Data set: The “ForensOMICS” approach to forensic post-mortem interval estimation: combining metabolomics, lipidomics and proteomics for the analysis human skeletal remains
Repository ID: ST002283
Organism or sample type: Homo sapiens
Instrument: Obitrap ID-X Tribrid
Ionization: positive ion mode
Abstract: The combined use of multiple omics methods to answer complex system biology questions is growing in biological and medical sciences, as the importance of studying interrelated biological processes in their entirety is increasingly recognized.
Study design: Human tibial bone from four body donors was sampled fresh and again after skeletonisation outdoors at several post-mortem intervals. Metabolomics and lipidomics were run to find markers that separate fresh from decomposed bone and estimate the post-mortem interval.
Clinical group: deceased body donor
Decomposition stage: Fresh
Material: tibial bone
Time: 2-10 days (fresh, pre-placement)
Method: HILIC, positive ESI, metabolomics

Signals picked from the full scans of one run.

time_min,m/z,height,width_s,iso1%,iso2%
6.53,600.3811,7.6e4,17,-,-
6.53,515.2097,7.3e4,6,-,-
6.53,440.2129,7.0e4,6,-,-
6.53,441.2394,6.8e4,3,-,-
6.53,908.0619,6.8e4,21,-,-
6.53,152.0561,6.7e4,5,-,-
6.53,131.1173,6.4e4,5,-,-
6.53,102.1273,6.4e4,53,-,-
6.53,961.4276,6.3e4,6,-,-
6.53,315.1651,6.2e4,3,-,-
6.53,695.5087,6.1e4,5,-,-
6.56,229.1539,3.9e5,6,14,-
6.56,934.4272,1.5e5,5,46,-
6.56,479.6424,9.5e4,4,-,-
6.56,106.0858,8.1e4,9,-,-
6.56,866.0954,6.7e4,12,-,-
6.56,929.5732,6.5e4,18,-,-
6.57,568.3984,7.6e4,5,-,-
6.58,863.5342,1.2e5,18,-,-
6.58,342.1763,6.1e4,6,-,-
6.59,890.4015,1.4e5,5,37,-
6.59,885.5470,1.2e5,13,-,-
6.59,873.3749,8.9e4,5,-,-
6.60,156.0762,2.2e5,6,-,-
6.60,298.1136,6.4e4,10,-,-
6.61,386.2030,1.1e5,7,-,-
6.62,142.0970,6.0e4,10,-,-
6.63,846.3750,1.0e5,5,36,-
6.65,829.3490,1.0e5,5,35,-
6.66,145.0966,3.9e5,65,-,-
6.66,775.4822,3.0e5,24,-,-
6.66,608.3832,2.6e5,28,-,-
6.66,548.3912,2.3e5,2,-,-
6.66,128.0814,2.3e5,5,-,-
6.66,646.4669,1.9e5,2,-,-
6.66,841.5206,1.8e5,4,-,-
6.66,734.5194,1.6e5,3,-,-
6.66,171.0758,1.6e5,6,-,-
6.66,341.1812,1.5e5,8,-,-
6.66,523.6682,1.4e5,3,-,-
6.66,508.9929,1.4e5,3,-,-
6.66,189.1227,1.3e5,5,-,-
6.66,822.0685,1.3e5,3,-,-
6.66,640.4021,1.3e5,13,-,-
6.66,553.0188,1.1e5,21,-,-
6.66,114.0545,1.0e5,6,-,-
6.66,688.4329,9.7e4,31,-,-
6.66,844.0818,9.5e4,3,-,-
6.66,142.0494,9.3e4,6,-,-
6.66,670.0867,9.2e4,4,-,-
6.66,699.4379,9.1e4,3,-,-
6.66,254.0529,9.0e4,6,-,-
6.66,268.1283,8.7e4,8,-,-
6.66,655.4122,8.0e4,8,-,-
6.66,453.1698,7.5e4,3,-,-
6.66,357.1761,7.0e4,7,-,-
6.66,607.7619,6.8e4,19,-,-
6.66,524.7070,6.5e4,5,-,-
6.66,859.1005,6.2e4,6,-,-
6.66,171.1234,6.2e4,5,-,-
6.66,372.1873,6.1e4,6,-,-
6.67,261.1549,3.0e5,6,8,-
6.67,314.1812,2.7e5,6,17,-
6.67,410.7873,1.8e5,3,-,-
6.67,173.4604,1.8e5,5,-,-
6.67,785.3229,1.3e5,5,22,-
6.67,140.0813,1.2e5,5,-,-
6.67,626.0613,1.2e5,21,-,-
6.67,198.0867,1.1e5,7,-,-
6.69,157.0966,7.7e4,6,-,-
6.70,168.1125,1.2e5,14,-,-
6.72,139.0973,1.9e5,5,-,-
6.72,302.1813,6.9e4,6,-,-
6.73,127.0974,2.0e5,5,-,-
6.73,343.1605,6.7e4,17,-,-
6.74,741.2968,9.2e4,5,26,-
6.75,118.0970,1.7e5,5,-,-
6.75,428.2129,1.4e5,9,23,-
6.75,120.1015,6.8e4,8,-,-
6.77,398.2027,1.3e5,6,-,-
6.77,443.2603,7.5e4,5,-,-
6.77,272.1232,6.5e4,19,-,-
6.78,571.2469,1.3e5,5,30,-
6.78,420.1849,8.2e4,5,-,-
6.79,144.1014,1.1e5,5,-,-
6.79,734.3103,7.5e4,4,-,-
6.79,179.1173,6.6e4,8,-,-
6.79,697.2706,6.3e4,4,-,-
6.80,114.0657,3.8e5,5,-,-
6.80,160.1075,2.6e5,5,-,-
6.80,126.0657,1.1e5,5,-,-
6.81,172.1187,1.1e5,5,-,-
6.82,151.0861,3.0e5,5,-,-
6.82,538.2856,1.0e5,5,-,-
6.82,201.1591,7.5e4,5,-,-
6.83,515.2097,2.3e5,6,22,-
6.83,173.4618,1.8e5,3,-,-
6.83,537.1913,7.4e4,3,-,-
6.86,127.0721,2.4e5,2,-,-
6.86,624.4537,1.5e5,5,-,-
6.86,879.6089,1.4e5,2,-,-
6.86,412.2183,1.2e5,6,-,-
6.86,454.7858,8.0e4,2,-,-
6.86,143.1174,7.6e4,5,-,-
6.86,597.7488,7.4e4,8,-,-
6.86,190.1431,7.3e4,6,-,-
6.86,538.6773,7.2e4,3,-,-
6.86,258.1916,7.1e4,4,-,-
6.86,274.2731,6.9e4,11,-,-
6.86,410.2028,6.8e4,3,-,-
6.87,214.1543,2.8e5,5,10,-
6.88,144.9815,2.1e5,14,-,-
6.88,126.0909,6.3e4,6,-,-
6.89,358.2073,6.3e4,6,-,-
6.90,200.1023,1.2e5,5,-,-
6.90,313.1495,8.4e4,9,-,-
6.92,224.1385,1.1e5,6,-,-
6.93,157.1078,2.1e5,5,-,-
6.93,226.1178,7.9e4,7,-,-
6.94,835.5834,2.6e5,3,-,-
6.94,173.4617,2.3e5,2,-,-
6.94,451.7886,1.7e5,3,-,-
6.94,399.1979,1.6e5,5,-,-
6.94,690.4928,1.6e5,3,-,-
6.94,534.0506,1.6e5,3,-,-
6.94,472.2740,1.3e5,5,-,-
6.94,327.1651,1.2e5,7,-,-
6.94,920.6853,1.1e5,3,-,-
6.94,621.7684,1.1e5,3,-,-
6.94,688.4329,9.6e4,7,-,-
6.94,444.2556,9.0e4,5,-,-
6.94,491.2232,8.8e4,4,-,-
6.94,382.1717,8.4e4,5,-,-
6.94,460.3107,8.0e4,3,-,-
6.94,468.8154,7.9e4,3,-,-
6.94,423.7759,7.9e4,5,-,-
6.94,469.2392,7.7e4,8,-,-
6.94,474.2891,7.6e4,3,-,-
6.94,923.6365,7.1e4,4,-,-
6.94,739.5342,6.2e4,3,-,-
6.94,511.8283,6.1e4,5,-,-
6.96,470.8104,2.9e5,22,-,-
6.96,512.8207,2.5e5,25,19,-
6.96,469.7991,2.2e5,4,42,-
6.96,288.1655,2.0e5,5,-,-
6.96,587.7372,9.3e4,3,-,-
6.96,488.8209,8.1e4,21,-,-
6.96,490.8174,7.5e4,3,-,-
6.96,140.9586,7.3e4,5,-,-
6.96,510.8250,6.4e4,17,-,-
6.97,203.1018,2.2e5,5,-,-
7.00,483.2548,1.4e5,5,-,-
7.00,771.0494,8.5e4,6,-,-
7.00,262.1638,8.4e4,5,-,-
7.00,373.2187,6.3e4,5,-,-
7.00,452.3935,6.1e4,10,-,-
7.01,132.1124,1.7e5,3,-,-
7.01,197.1389,1.2e5,6,-,-
7.01,525.2651,8.6e4,9,-,-
7.02,178.1430,2.4e5,5,-,-
7.02,155.0808,9.3e4,7,-,-
7.03,214.1289,6.2e4,5,-,-
7.04,521.7709,2.4e5,29,-,-
7.04,173.4604,1.9e5,2,-,-
7.06,146.1169,3.0e5,6,-,-
7.06,312.1542,1.2e5,6,-,-
7.06,454.2287,7.2e4,9,-,-
7.06,144.0762,6.9e4,5,-,-
7.07,696.4356,1.3e5,16,-,-
7.07,239.1858,1.2e5,4,-,-
7.07,170.1281,6.7e4,6,-,-
7.08,408.7871,1.2e5,2,-,-
7.08,141.9580,6.8e4,3,-,-
7.09,275.1705,7.8e4,4,-,-
7.10,813.5704,2.2e5,12,-,-
7.10,171.1234,1.1e5,5,-,-
7.10,328.2319,1.1e5,12,-,-
7.10,226.1542,1.1e5,5,-,-
7.10,583.3217,9.2e4,4,-,-
7.10,138.0544,8.6e4,4,-,-
7.10,732.4595,6.5e4,5,-,-
7.10,147.1122,6.3e4,16,-,-
7.10,708.5095,6.2e4,41,-,-
7.13,329.2285,6.7e4,6,-,-
7.14,127.0861,1.4e5,6,-,-
7.15,134.1170,1.9e5,4,-,-
7.15,217.1538,1.3e5,5,-,-
7.15,369.1764,1.2e5,12,-,-
7.15,156.1126,1.1e5,6,-,-
7.15,383.1920,9.0e4,10,-,-
7.15,555.8535,8.1e4,8,-,-
7.15,655.3394,7.5e4,4,-,-
7.15,287.1340,7.2e4,6,-,-
7.15,534.3858,7.0e4,4,-,-
7.15,659.3127,6.7e4,5,-,-
7.15,549.0606,6.6e4,9,-,-
7.15,616.9576,6.4e4,6,-,-
7.15,258.1439,6.3e4,5,-,-
7.15,640.4018,6.1e4,11,-,-
7.15,695.5081,6.1e4,12,-,-
